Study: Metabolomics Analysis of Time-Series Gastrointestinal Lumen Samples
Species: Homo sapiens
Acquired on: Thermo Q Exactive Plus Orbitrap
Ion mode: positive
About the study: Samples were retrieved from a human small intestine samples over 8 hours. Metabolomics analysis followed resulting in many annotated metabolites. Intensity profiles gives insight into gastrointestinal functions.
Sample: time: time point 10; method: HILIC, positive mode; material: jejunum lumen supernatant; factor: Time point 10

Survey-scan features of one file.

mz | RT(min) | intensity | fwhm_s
369.3485 | 2.56 | 3.4e5 | 2
381.1454 | 2.57 | 9.4e5 | 7
426.3223 | 2.57 | 8.6e5 | 5
184.1337 | 2.57 | 1.7e6 | 3
479.3855 | 2.57 | 1.1e6 | 6
74.0966 | 2.58 | 1.8e6 | 3
77.0388 | 2.59 | 1.3e6 | 3
214.0297 | 2.62 | 3.7e5 | 6
74.0966 | 2.63 | 1.7e6 | 4
298.0976 | 2.63 | 7.1e5 | 5
232.1339 | 2.63 | 3.4e5 | 6
294.1708 | 2.63 | 4.8e5 | 3
74.0966 | 2.65 | 1.8e6 | 2
130.1593 | 2.65 | 1.2e6 | 1
184.1125 | 2.66 | 9.7e5 | 3
410.2674 | 2.67 | 3.1e5 | 10
163.1332 | 2.68 | 9.8e5 | 20
214.1450 | 2.69 | 4.5e5 | 3
158.0816 | 2.70 | 7.6e5 | 4
180.1023 | 2.70 | 6.1e5 | 4
101.0793 | 2.70 | 5.5e5 | 7
214.1498 | 2.70 | 4.4e5 | 2
74.0966 | 2.71 | 1.8e6 | 3
248.1286 | 2.74 | 5.1e5 | 4
74.0966 | 2.74 | 1.8e6 | 2
178.1231 | 2.75 | 1.2e6 | 8
214.0311 | 2.75 | 5.0e5 | 5
96.0446 | 2.75 | 1.8e6 | 2
195.0657 | 2.75 | 4.7e5 | 10
197.0927 | 2.75 | 4.3e5 | 5
63.3663 | 2.75 | 3.7e5 | 7
77.0387 | 2.76 | 1.4e6 | 7
101.0793 | 2.77 | 6.0e5 | 5
102.1280 | 2.77 | 1.3e6 | 9
74.0966 | 2.78 | 1.8e6 | 4
88.1123 | 2.78 | 8.1e5 | 9
214.1470 | 2.78 | 5.7e5 | 3
136.1124 | 2.79 | 7.7e5 | 2
102.1280 | 2.80 | 1.2e6 | 5
199.1082 | 2.80 | 4.9e5 | 5
340.2603 | 2.81 | 4.6e5 | 9
60.0447 | 2.82 | 7.4e5 | 2
136.1124 | 2.82 | 1.9e6 | 5
242.1506 | 2.82 | 5.4e5 | 15
176.1074 | 2.83 | 1.5e6 | 5
123.1004 | 2.83 | 7.2e5 | 2
214.0363 | 2.85 | 3.0e5 | 2
214.1021 | 2.85 | 9.3e5 | 38
88.1123 | 2.85 | 8.5e5 | 3
214.0300 | 2.85 | 4.0e5 | 4
396.1925 | 2.85 | 2.8e5 | 4
74.0966 | 2.87 | 1.8e6 | 2
61.0400 | 2.88 | 1.5e6 | 1
102.1280 | 2.88 | 1.2e6 | 3
147.0443 | 2.88 | 4.1e5 | 6
118.0654 | 2.88 | 2.8e6 | 86
160.1336 | 2.88 | 8.2e5 | 6
238.1464 | 2.88 | 3.4e5 | 2
247.1084 | 2.89 | 7.7e5 | 7
210.1149 | 2.89 | 5.5e5 | 3
480.3334 | 2.89 | 3.8e5 | 7
136.1124 | 2.91 | 1.7e6 | 6
190.1231 | 2.91 | 7.7e5 | 6
62.0369 | 2.92 | 1.2e6 | 2
218.1181 | 2.92 | 6.7e5 | 5
338.3426 | 2.93 | 1.8e6 | 10
150.0587 | 2.93 | 3.8e5 | 6
198.1283 | 2.93 | 3.0e5 | 3
274.1227 | 2.94 | 2.4e6 | 4
74.0966 | 2.95 | 1.9e6 | 5
214.1449 | 2.95 | 4.8e5 | 10
86.0602 | 2.95 | 3.6e5 | 7
214.0336 | 2.96 | 6.0e5 | 15
244.1339 | 2.97 | 2.8e6 | 4
481.2993 | 2.97 | 7.6e5 | 9
274.2748 | 2.97 | 6.3e5 | 3
182.1908 | 2.97 | 5.9e5 | 4
398.3752 | 2.97 | 4.2e5 | 7
74.0966 | 2.98 | 1.8e6 | 2
77.0387 | 2.98 | 1.5e6 | 13
102.1280 | 2.98 | 1.3e6 | 8
88.1123 | 2.98 | 8.2e5 | 5
536.0903 | 2.98 | 3.4e5 | 9
214.1490 | 2.98 | 5.3e5 | 3
335.1245 | 2.98 | 2.9e5 | 6
92.0371 | 3.01 | 3.1e5 | 4
214.0304 | 3.02 | 4.4e5 | 2
316.2313 | 3.03 | 5.8e5 | 3
214.1461 | 3.03 | 5.2e5 | 4
60.0447 | 3.04 | 8.3e5 | 7
465.3336 | 3.04 | 4.0e5 | 14
214.1495 | 3.05 | 4.1e5 | 3
147.0443 | 3.05 | 3.1e5 | 11
222.1131 | 3.06 | 3.8e5 | 4
101.0793 | 3.07 | 6.3e5 | 24
63.3663 | 3.07 | 3.9e5 | 7
164.0743 | 3.09 | 3.6e5 | 3
259.1481 | 3.09 | 3.1e5 | 139
279.1710 | 3.12 | 1.7e6 | 4
310.1656 | 3.12 | 6.6e5 | 4
